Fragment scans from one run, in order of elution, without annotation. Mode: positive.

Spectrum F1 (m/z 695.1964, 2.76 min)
#Mass	I(rel)
429.1150	999
695.1926	394
249.0520	176
162.0282	140
169.0472	133
307.0432	119
289.0671	116
105.0337	105
430.1172	102
114.0915	98

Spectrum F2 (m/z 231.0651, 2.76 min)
#Mass	I(rel)
105.0337	999
203.0701	939
231.0648	590
175.0751	413
115.0543	367
143.0491	354
171.0439	330
63.9400	299
161.0595	294
185.0594	257

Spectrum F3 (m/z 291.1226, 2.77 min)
#Mass	I(rel)
249.1116	999
231.1011	703
291.1224	318
187.0748	260
216.0773	248
159.0801	204
170.0723	174
189.0905	142
171.0801	134
204.0778	95

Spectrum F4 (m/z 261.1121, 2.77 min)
#Mass	I(rel)
201.0906	999
219.1012	645
189.0906	461
186.0669	119
159.0802	117
169.0647	106
141.0695	99
174.0674	88
202.0928	72
220.1040	70

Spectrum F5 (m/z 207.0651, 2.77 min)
#Mass	I(rel)
105.0337	999
147.0440	231
161.0596	172
85.0288	164
184.9689	155
123.0440	127
177.0545	124
149.0598	94
57.0341	85
207.0644	83

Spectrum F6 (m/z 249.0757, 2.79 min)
#Mass	I(rel)
105.0337	999
81.0340	947
109.0286	415
69.0341	204
249.0755	101
53.0393	72
99.0444	67
97.0288	62
161.0595	57
123.0442	55

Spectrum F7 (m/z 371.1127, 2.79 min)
#Mass	I(rel)
105.0337	999
189.0545	108
123.0441	105
161.0595	73
85.0288	59
185.0596	57
213.0545	56
177.0546	49
159.0439	48
175.0753	45

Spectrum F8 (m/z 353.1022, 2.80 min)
#Mass	I(rel)
105.0337	999
161.0595	258
231.0650	148
187.0388	141
203.0701	118
185.0595	88
71.0133	78
213.0546	64
160.0516	51
175.0754	41

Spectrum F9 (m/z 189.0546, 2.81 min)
#Mass	I(rel)
189.0544	999
161.0595	519
133.0647	226
105.0701	144
105.0337	132
115.0543	94
160.0519	75
91.0546	45
162.0630	37
63.9087	34

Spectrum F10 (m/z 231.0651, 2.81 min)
#Mass	I(rel)
105.0337	999
185.0594	681
161.0595	624
231.0648	551
213.0544	537
203.0700	469
55.0185	369
175.0751	315
71.0133	220
109.0285	210

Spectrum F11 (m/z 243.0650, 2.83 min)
#Mass	I(rel)
133.0284	999
243.0649	223
151.0388	119
121.0285	66
123.0441	51
134.0315	50
105.0337	25
77.0389	23
225.0546	14

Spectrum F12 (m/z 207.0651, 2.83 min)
#Mass	I(rel)
105.0337	999
85.0288	165
161.0594	144
177.0543	130
123.0441	122
57.0341	119
149.0596	97
79.0547	69
184.9693	67
106.0370	59

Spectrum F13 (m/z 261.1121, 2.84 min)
#Mass	I(rel)
201.0908	999
219.1013	641
189.0908	456
186.0673	148
123.0439	103
159.0802	98
169.0646	97
141.0696	97
174.0671	96
202.0939	84

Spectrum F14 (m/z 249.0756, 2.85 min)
#Mass	I(rel)
105.0337	999
81.0339	942
109.0286	417
69.0340	215
249.0748	113
159.0802	94
97.0286	77
123.0440	69
53.0393	68
161.0594	67

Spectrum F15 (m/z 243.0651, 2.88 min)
#Mass	I(rel)
133.0282	999
243.0647	252
151.0387	135
121.0285	70
134.0314	52
105.0337	30
225.0542	28
123.0439	26
55.0184	22
183.0287	12

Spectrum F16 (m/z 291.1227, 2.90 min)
#Mass	I(rel)
249.1119	999
231.1012	668
291.1223	298
187.0750	291
216.0779	236
159.0801	164
170.0722	150
171.0803	141
189.0910	102
199.0751	87

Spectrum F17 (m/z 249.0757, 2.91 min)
#Mass	I(rel)
105.0337	999
81.0339	984
109.0286	362
69.0340	243
249.0753	111
159.0803	108
53.0393	67
187.0750	65
123.0440	61
99.0444	58

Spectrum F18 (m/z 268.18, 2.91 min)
#Mass	I(rel)
74.0969	999
195.0915	462
105.0337	382
268.1804	134
106.0370	121
175.1226	118
81.0339	40
123.0440	40
196.0952	39
85.0289	36

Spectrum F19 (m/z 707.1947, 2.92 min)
#Mass	I(rel)
319.0784	999
105.0337	230
123.0442	107
320.0818	67
197.0422	49
249.0755	46
179.0312	45
289.0678	38
145.0261	34
127.0390	24

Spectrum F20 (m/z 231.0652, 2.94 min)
#Mass	I(rel)
105.0337	999
161.0594	374
231.0643	330
185.0594	297
203.0701	262
189.0542	246
213.0540	216
63.9044	215
67.0184	206
175.0754	191

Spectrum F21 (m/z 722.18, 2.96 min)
#Mass	I(rel)
105.0337	999
393.0941	195
229.0316	168
106.0370	99
394.0974	74
109.0285	24
95.0495	19
230.0349	18
353.1022	17
81.0340	13

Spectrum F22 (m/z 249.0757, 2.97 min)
#Mass	I(rel)
105.0337	999
81.0339	716
109.0286	299
69.0341	187
249.0750	78
127.0387	62
99.0444	60
123.0441	49
53.0393	48
159.0804	47

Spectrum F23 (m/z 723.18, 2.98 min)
#Mass	I(rel)
105.0337	999
106.0370	227
394.0977	143
229.0319	126
64.0415	101
393.0935	99
147.0436	96
123.0441	57
175.0390	52
395.0992	43

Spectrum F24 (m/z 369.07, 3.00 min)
#Mass	I(rel)
105.0337	999
123.0441	147
158.9963	122
177.0068	112
106.0369	62
239.0224	50
131.0014	41
56.9654	40
173.0120	36
197.0114	35

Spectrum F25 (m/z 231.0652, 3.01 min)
#Mass	I(rel)
105.0337	999
231.0650	217
109.0287	191
185.0594	95
161.0597	93
81.0339	92
213.0544	68
203.0698	63
55.0186	46
175.0751	45

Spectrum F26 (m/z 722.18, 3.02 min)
#Mass	I(rel)
105.0337	999
393.0943	187
229.0317	105
106.0371	97
394.0978	70
109.0286	21
95.0496	20
249.0757	20
353.1018	15
81.0339	14

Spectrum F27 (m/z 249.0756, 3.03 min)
#Mass	I(rel)
105.0337	999
81.0339	600
109.0286	265
69.0340	197
127.0390	64
249.0753	61
97.0287	48
106.0370	45
99.0444	45
53.0393	42

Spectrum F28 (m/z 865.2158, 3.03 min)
#Mass	I(rel)
555.1472	999
105.0337	401
556.1505	163
289.0681	79
677.1809	76
211.0210	60
249.0758	53
123.0443	45
109.0286	39
97.0289	34

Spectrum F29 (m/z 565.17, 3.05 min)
#Mass	I(rel)
105.0337	999
177.0545	511
123.0441	453
299.0910	236
151.0390	202
145.0281	185
429.1157	149
289.0683	141
189.0545	109
175.0392	84

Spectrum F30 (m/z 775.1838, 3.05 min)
#Mass	I(rel)
199.0365	999
211.0212	535
177.0546	427
105.0337	354
123.0442	125
163.0389	83
387.0686	69
200.0401	50
109.0285	49
249.0761	44

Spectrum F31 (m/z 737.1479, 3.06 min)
#Mass	I(rel)
105.0337	999
249.0516	161
175.0386	135
471.1253	63
245.0627	63
106.0369	52
363.0663	52
267.0611	50
425.0814	48
147.0448	45

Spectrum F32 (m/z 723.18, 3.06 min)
#Mass	I(rel)
105.0337	999
106.0370	262
394.0969	169
229.0315	152
393.0934	125
230.0350	55
395.0981	32
95.0495	21
109.0284	21
354.1055	17

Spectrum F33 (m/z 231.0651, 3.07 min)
#Mass	I(rel)
105.0337	999
231.0649	280
109.0285	215
213.0540	127
161.0592	116
185.0598	106
81.0339	101
203.0702	93
175.0754	60
55.0186	59

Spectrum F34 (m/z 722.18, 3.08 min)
#Mass	I(rel)
105.0337	999
393.0938	210
229.0314	175
106.0370	90
394.0970	73
123.0438	22
95.0493	19
109.0287	18
249.0756	17
230.0347	17

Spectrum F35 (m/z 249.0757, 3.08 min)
#Mass	I(rel)
105.0337	999
81.0339	771
109.0286	331
69.0340	216
64.0408	89
249.0751	83
53.0393	69
99.0445	58
127.0388	58
159.0800	56

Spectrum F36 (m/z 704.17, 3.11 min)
#Mass	I(rel)
105.0337	999
393.0942	209
211.0211	168
106.0371	88
394.0974	65
127.0391	23
109.0287	22
95.0496	19
249.0754	17
212.0247	16

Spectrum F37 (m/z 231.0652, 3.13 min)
#Mass	I(rel)
105.0338	999
231.0649	304
185.0596	273
161.0596	254
213.0546	199
109.0287	190
203.0704	148
55.0186	130
175.0753	116
71.0133	87

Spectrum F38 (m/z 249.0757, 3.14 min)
#Mass	I(rel)
105.0338	999
81.0340	746
109.0287	314
69.0341	181
249.0753	77
127.0390	66
97.0287	54
99.0444	54
53.0393	51
123.0443	48

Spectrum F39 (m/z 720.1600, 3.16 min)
#Mass	I(rel)
105.0337	999
393.0942	186
106.0370	101
227.0161	96
394.0978	60
109.0286	21
249.0755	20
95.0495	19
353.1012	18
333.0582	16

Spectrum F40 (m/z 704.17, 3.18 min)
#Mass	I(rel)
105.0338	999
393.0945	183
211.0212	107
106.0371	91
394.0978	59
95.0496	21
109.0287	21
81.0340	17
249.0758	16
353.1019	10

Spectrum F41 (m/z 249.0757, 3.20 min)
#Mass	I(rel)
105.0337	999
81.0339	394
69.0340	179
109.0286	168
127.0390	54
249.0751	52
106.0370	46
97.0286	39
99.0443	37
53.0393	35

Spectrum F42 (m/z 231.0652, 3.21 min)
#Mass	I(rel)
105.0338	999
231.0652	188
109.0286	157
185.0596	119
161.0596	108
213.0547	92
203.0702	78
81.0340	69
175.0754	60
55.0185	55

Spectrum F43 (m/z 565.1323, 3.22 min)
#Mass	I(rel)
429.1155	999
105.0338	272
430.1185	122
123.0441	114
289.0685	73
109.0287	41
249.0770	34
281.0432	33
307.0790	31
81.0339	29

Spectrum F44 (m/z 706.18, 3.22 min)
#Mass	I(rel)
105.0338	999
393.0944	201
106.0371	163
213.0372	128
394.0978	101
395.1002	39
211.0213	23
109.0286	20
95.0494	20
81.0339	19

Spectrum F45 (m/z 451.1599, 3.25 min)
#Mass	I(rel)
105.0338	999
109.0286	147
81.0340	126
185.0805	112
123.0442	95
169.0498	92
97.0288	77
85.0289	73
153.0545	66
184.0727	64

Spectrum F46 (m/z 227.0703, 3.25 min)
#Mass	I(rel)
227.0701	999
209.0597	479
181.0648	175
199.0752	134
157.0648	101
185.0598	98
153.0697	85
55.0186	84
171.0801	74
210.0632	59

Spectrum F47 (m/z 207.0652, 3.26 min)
#Mass	I(rel)
105.0338	999
85.0289	165
123.0442	110
161.0596	107
57.0342	95
177.0545	93
79.0548	74
149.0597	70
207.0651	38
106.0371	37

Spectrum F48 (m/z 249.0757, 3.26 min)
#Mass	I(rel)
105.0338	999
81.0340	978
109.0287	434
69.0341	211
249.0758	104
53.0393	69
123.0443	65
97.0287	63
106.0370	57
127.0391	56

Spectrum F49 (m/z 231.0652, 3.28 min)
#Mass	I(rel)
105.0338	999
185.0598	466
161.0597	464
231.0651	395
213.0547	387
203.0704	320
55.0186	268
175.0754	232
109.0287	186
71.0134	149

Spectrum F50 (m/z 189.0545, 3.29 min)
#Mass	I(rel)
189.0545	999
161.0596	511
133.0648	241
105.0702	157
105.0337	121
115.0545	79
160.0517	77
91.0546	41
162.0629	27
55.0185	25

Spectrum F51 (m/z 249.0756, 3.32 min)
#Mass	I(rel)
105.0337	999
81.0339	885
109.0286	374
69.0341	208
249.0754	93
53.0393	66
99.0443	65
123.0441	53
161.0595	52
97.0287	48

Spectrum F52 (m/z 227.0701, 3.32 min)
#Mass	I(rel)
227.0701	999
209.0595	474
181.0645	152
199.0752	131
185.0596	112
105.0337	106
157.0646	97
55.0186	93
153.0697	82
171.0800	59

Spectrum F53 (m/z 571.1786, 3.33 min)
#Mass	I(rel)
571.1777	999
289.0677	850
141.0520	269
261.0730	266
95.0106	176
79.0159	148
305.0628	130
363.1054	110
200.0444	109
271.0582	109

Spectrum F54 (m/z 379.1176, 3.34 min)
#Mass	I(rel)
131.0490	999
105.0337	347
103.0544	147
132.0523	50
95.0494	16
109.0286	13
106.0369	12

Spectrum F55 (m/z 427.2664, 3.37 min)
#Mass	I(rel)
427.2664	999
105.0337	126
121.0284	52
333.0764	30
114.0917	30
396.3442	24
185.1933	23
196.2291	21

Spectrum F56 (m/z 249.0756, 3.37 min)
#Mass	I(rel)
105.0337	999
81.0339	908
109.0285	379
69.0340	216
249.0748	85
64.0894	65
53.0393	62
99.0443	61
97.0289	61
123.0439	60

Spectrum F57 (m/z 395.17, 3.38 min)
#Mass	I(rel)
98.0967	999
311.1167	560
182.1537	173
312.1189	43
99.1002	29
105.0338	29
96.0810	24
85.0652	15
131.0490	15
57.0707	14

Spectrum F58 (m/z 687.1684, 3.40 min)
#Mass	I(rel)
105.0336	999
299.0518	279
393.0938	254
195.0261	134
159.0051	124
123.0441	66
106.0366	23
249.0753	22
289.0666	19
95.0493	17

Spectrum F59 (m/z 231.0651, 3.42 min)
#Mass	I(rel)
105.0337	999
231.0645	347
161.0595	223
185.0593	201
109.0285	190
203.0702	149
213.0537	130
64.9547	110
226.9532	100
81.0338	99

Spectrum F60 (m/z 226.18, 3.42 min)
#Mass	I(rel)
180.1742	999
83.0859	782
81.0703	715
95.0858	623
163.1477	564
107.0856	537
97.1014	517
121.1010	413
69.0703	349
226.1795	310

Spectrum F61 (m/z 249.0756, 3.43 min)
#Mass	I(rel)
105.0336	999
81.0339	591
109.0284	285
69.0340	160
97.0287	59
249.0751	56
53.0392	54
127.0386	51
115.0542	47
123.0438	46

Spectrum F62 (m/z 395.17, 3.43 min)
#Mass	I(rel)
98.0966	999
311.1165	480
182.1535	150
312.1202	41
105.0335	33
57.0704	29
99.0999	17
96.0811	15
85.0650	10
230.0550	10

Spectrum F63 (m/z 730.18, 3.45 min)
#Mass	I(rel)
131.0490	999
105.0336	280
419.1095	207
132.0523	135
211.0209	126
420.1131	78
103.0544	55
106.0369	27
109.0286	14
212.0244	13

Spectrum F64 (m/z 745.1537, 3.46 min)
#Mass	I(rel)
131.0491	999
105.0336	397
419.1104	189
227.0148	84
132.0523	51
103.0545	26
81.0340	21
106.0367	19
230.0104	17
109.0286	16

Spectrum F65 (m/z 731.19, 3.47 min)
#Mass	I(rel)
131.0491	999
132.0524	300
105.0337	288
419.1096	153
420.1131	140
211.0210	100
103.0544	64
106.0370	53
421.1163	44
212.0246	26

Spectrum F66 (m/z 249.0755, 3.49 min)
#Mass	I(rel)
105.0337	999
81.0339	832
109.0286	356
69.0340	215
249.0743	69
53.0392	67
99.0443	61
97.0287	52
123.0441	51
226.9538	49

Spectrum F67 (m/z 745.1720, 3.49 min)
#Mass	I(rel)
131.0491	999
105.0337	236
419.1097	175
227.0159	86
132.0523	47
103.0545	37
420.1127	21
379.1175	18
109.0287	18
271.0572	11

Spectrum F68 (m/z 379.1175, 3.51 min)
#Mass	I(rel)
131.0491	999
105.0337	343
103.0545	154
132.0523	46
95.0494	17
106.0370	13
109.0286	11

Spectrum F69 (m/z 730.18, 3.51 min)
#Mass	I(rel)
131.0491	999
105.0337	241
419.1098	153
132.0524	125
211.0210	94
420.1131	64
103.0544	55
106.0370	22
109.0286	18
64.0751	13

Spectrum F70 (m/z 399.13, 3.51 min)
#Mass	I(rel)
131.0491	999
132.0524	663
105.0337	457
106.0370	205
103.0545	129
133.0551	64
104.0578	63
69.0340	46
127.0390	14
95.0494	14

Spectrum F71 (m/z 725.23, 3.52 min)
#Mass	I(rel)
131.0490	999
105.0336	239
132.0523	135
103.0544	45
106.0370	29
109.0285	14

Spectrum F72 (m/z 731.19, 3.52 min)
#Mass	I(rel)
131.0490	999
132.0523	320
105.0336	252
420.1128	120
419.1097	104
211.0208	84
106.0370	57
103.0545	53
421.1154	31
212.0243	22

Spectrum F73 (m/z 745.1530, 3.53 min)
#Mass	I(rel)
131.0490	999
105.0336	233
419.1096	121
227.0153	85
132.0523	56
103.0543	41
81.0340	10

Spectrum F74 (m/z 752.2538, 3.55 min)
#Mass	I(rel)
131.0491	999
105.0337	375
132.0528	60
103.0547	51
106.9669	31
700.4672	30
397.6840	29
69.9551	23

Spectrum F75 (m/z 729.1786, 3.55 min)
#Mass	I(rel)
131.0490	999
105.0336	237
419.1094	185
211.0211	122
103.0544	46
132.0522	42
64.0760	25
64.0797	18
420.1118	18
109.0282	13

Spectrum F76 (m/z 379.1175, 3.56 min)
#Mass	I(rel)
131.0491	999
105.0337	339
103.0544	146
132.0524	45
95.0494	17
106.0370	13
109.0284	12

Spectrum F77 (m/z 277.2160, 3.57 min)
#Mass	I(rel)
93.0701	999
81.0703	639
107.0857	600
277.2159	587
67.0548	524
135.1167	503
95.0858	474
79.0546	471
121.1011	450
69.0704	329

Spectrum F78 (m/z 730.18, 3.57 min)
#Mass	I(rel)
131.0491	999
105.0337	282
211.0210	247
419.1095	166
132.0524	129
420.1132	57
103.0545	50
341.0624	38
123.0440	29
213.0371	29

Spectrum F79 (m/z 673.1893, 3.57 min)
#Mass	I(rel)
105.0337	999
393.0940	604
181.0468	308
394.0976	79
533.1409	66
271.0575	41
302.0753	37
273.0730	34
515.1312	30
106.0372	27

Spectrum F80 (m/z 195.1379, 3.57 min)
#Mass	I(rel)
81.0703	999
93.0702	644
135.1167	633
67.0548	545
133.1011	500
95.0858	455
107.0857	352
91.0545	321
79.0547	289
149.1323	263

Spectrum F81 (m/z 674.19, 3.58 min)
#Mass	I(rel)
105.0337	999
393.0941	434
181.0469	274
394.0977	146
106.0370	87
533.1410	45
271.0571	32
534.1445	31
182.0507	28
273.0729	27

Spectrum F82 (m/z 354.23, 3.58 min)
#Mass	I(rel)
105.0337	999
106.0371	370
354.2334	93
95.0495	26
177.1270	17
198.1469	16
70.9574	13
232.1057	12
60.0755	11
59.9805	11

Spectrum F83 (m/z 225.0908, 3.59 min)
#Mass	I(rel)
225.0907	999
197.0959	605
147.0439	498
115.0543	447
91.0545	305
179.0851	291
55.0186	206
109.0287	199
103.0543	125
117.0699	99

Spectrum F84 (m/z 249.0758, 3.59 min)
#Mass	I(rel)
105.0337	999
81.0339	846
109.0286	359
69.0341	212
221.0955	107
115.0543	86
53.0392	73
99.0445	61
97.0288	54
123.0442	52

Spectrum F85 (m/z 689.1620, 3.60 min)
#Mass	I(rel)
105.0337	999
131.0493	100
167.0347	69
181.0759	66
231.7777	64
297.2616	63
174.1935	61
130.9819	61
135.0433	59
218.0686	58

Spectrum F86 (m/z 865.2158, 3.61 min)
#Mass	I(rel)
555.1473	999
307.0785	744
105.0337	346
556.1500	161
211.0214	84
677.1822	75
289.0680	59
308.0825	56
249.0763	51
97.0285	42

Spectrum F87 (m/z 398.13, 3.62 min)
#Mass	I(rel)
131.0491	999
105.0337	398
132.0524	158
103.0545	112
106.0370	41
69.0340	32
95.0494	13
127.0389	13
104.0577	12
109.0286	10

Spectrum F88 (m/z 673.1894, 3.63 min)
#Mass	I(rel)
105.0336	999
393.0939	468
181.0469	276
533.1415	58
394.0970	57
673.1879	31
118.0388	22
302.0784	22
109.0285	21
611.4639	20

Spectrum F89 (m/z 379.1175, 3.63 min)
#Mass	I(rel)
131.0490	999
105.0337	350
103.0544	150
132.0523	43
95.0494	17
109.0284	14
106.0371	12

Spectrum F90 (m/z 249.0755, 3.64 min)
#Mass	I(rel)
105.0336	999
81.0339	500
109.0285	206
69.0340	123
97.0286	65
53.0392	63
106.0367	53
123.0439	49
249.0723	45
127.0389	43

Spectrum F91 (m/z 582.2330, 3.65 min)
#Mass	I(rel)
131.0490	999
105.0337	485
64.0831	402
64.0793	237
103.0543	54
275.7534	47
526.0848	47
518.0948	47
146.0721	45
484.3690	44

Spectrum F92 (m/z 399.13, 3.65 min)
#Mass	I(rel)
131.0490	999
132.0523	669
105.0336	467
106.0369	196
103.0544	134
104.0577	62
133.0549	59
69.0339	39
71.0860	21
101.0596	17

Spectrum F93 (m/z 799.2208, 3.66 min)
#Mass	I(rel)
249.0519	999
425.0838	769
533.1415	634
307.0785	527
289.0677	466
267.0625	285
489.1517	155
534.1443	98
426.0863	93
105.0336	90

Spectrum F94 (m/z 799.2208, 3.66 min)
#Mass	I(rel)
249.0519	999
425.0839	739
307.0786	550
533.1416	500
289.0676	419
534.1450	265
267.0621	260
250.0558	229
426.0864	205
489.1546	114

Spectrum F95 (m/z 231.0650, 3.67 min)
#Mass	I(rel)
105.0337	999
231.0648	315
109.0285	228
161.0596	133
185.0594	119
81.0339	115
213.0543	99
203.0702	71
175.0753	67
71.0132	59

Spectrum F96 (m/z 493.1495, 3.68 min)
#Mass	I(rel)
91.0546	999
105.0337	526
335.0912	186
92.0581	58
293.0809	57
239.0705	47
244.0366	42
317.0808	41
245.0437	37
203.0333	36

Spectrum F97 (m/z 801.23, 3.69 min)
#Mass	I(rel)
249.0522	999
425.0836	585
105.0338	563
307.0786	523
534.1452	521
426.0881	520
250.0559	508
289.0678	392
267.0614	341
533.1391	243

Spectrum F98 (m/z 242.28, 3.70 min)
#Mass	I(rel)
242.2838	999
142.1587	115
186.2214	89
208.8833	61
236.8782	34
184.2057	31
64.0886	31
64.0924	21
113.9637	16
218.8671	10

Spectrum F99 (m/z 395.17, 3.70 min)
#Mass	I(rel)
98.0967	999
311.1167	512
182.1538	175
312.1185	47
105.0335	21
96.0808	20
99.1000	19
57.0704	16
329.1974	13
293.1093	10

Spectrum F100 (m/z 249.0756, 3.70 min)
#Mass	I(rel)
105.0336	999
81.0339	798
109.0285	351
69.0340	176
249.0758	91
97.0287	78
53.0393	60
106.0371	53
203.9379	49
123.0440	48

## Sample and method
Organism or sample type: Euphorbiaceae
Acquired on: Q-Exactive Plus
Preparation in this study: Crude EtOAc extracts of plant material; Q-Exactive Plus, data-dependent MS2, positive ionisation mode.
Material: plant crude extract
Extract: ethyl acetate
Method: Q-Exactive Plus, ddMS2, positive mode
Setting: New Caledonia
Project: New Caledonian Euphorbiaceae part1
